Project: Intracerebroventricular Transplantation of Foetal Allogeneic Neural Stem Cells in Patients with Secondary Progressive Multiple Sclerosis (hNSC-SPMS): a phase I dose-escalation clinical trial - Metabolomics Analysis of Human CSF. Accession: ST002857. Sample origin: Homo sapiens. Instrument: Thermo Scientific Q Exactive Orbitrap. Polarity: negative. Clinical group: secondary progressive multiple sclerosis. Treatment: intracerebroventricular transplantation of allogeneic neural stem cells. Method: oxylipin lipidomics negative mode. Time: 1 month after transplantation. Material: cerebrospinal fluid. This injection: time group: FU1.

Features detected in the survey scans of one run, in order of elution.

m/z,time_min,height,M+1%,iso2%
659.0273,5.74,2.3e5,64,47
795.1478,5.74,1.9e5,68,87
139.0866,5.74,2.6e4,-,-
669.1208,5.75,1.4e5,-,-
449.3122,5.75,3.2e4,-,-
643.0138,5.75,2.2e4,-,-
579.0693,5.75,2.1e4,-,-
597.0803,5.76,1.5e5,54,35
146.0348,5.76,8.4e4,-,-
669.4594,5.76,2.7e4,-,-
701.1660,5.76,3.0e5,59,41
522.3226,5.76,1.4e5,52,-
699.1489,5.76,1.1e5,50,-
698.1464,5.76,1.0e5,-,-
771.1159,5.76,1.0e5,-,-
589.0701,5.76,1.0e5,-,-
772.1168,5.76,8.5e4,71,32
524.3284,5.76,5.0e4,-,-
477.3434,5.76,4.6e4,-,-
274.9719,5.76,4.4e4,-,-
715.1815,5.76,3.9e4,65,-
591.0678,5.76,3.1e4,-,-
713.0574,5.76,2.8e4,-,-
696.1465,5.77,2.0e5,-,-
423.0094,5.77,1.6e5,32,25
697.1470,5.77,1.4e5,-,-
347.0113,5.77,1.4e5,-,-
539.0927,5.77,1.4e5,47,22
304.9644,5.77,1.3e5,-,-
465.0566,5.77,1.3e5,37,-
519.8356,5.77,1.2e5,54,39
695.1660,5.77,1.1e5,-,-
710.1655,5.77,7.5e4,58,52
681.1513,5.77,6.1e4,-,-
389.0584,5.77,5.1e4,-,-
641.0144,5.77,4.9e4,63,-
393.0169,5.77,4.4e4,-,-
232.9243,5.77,3.9e4,-,-
453.0381,5.77,3.3e4,-,-
185.0923,5.77,2.1e4,-,-
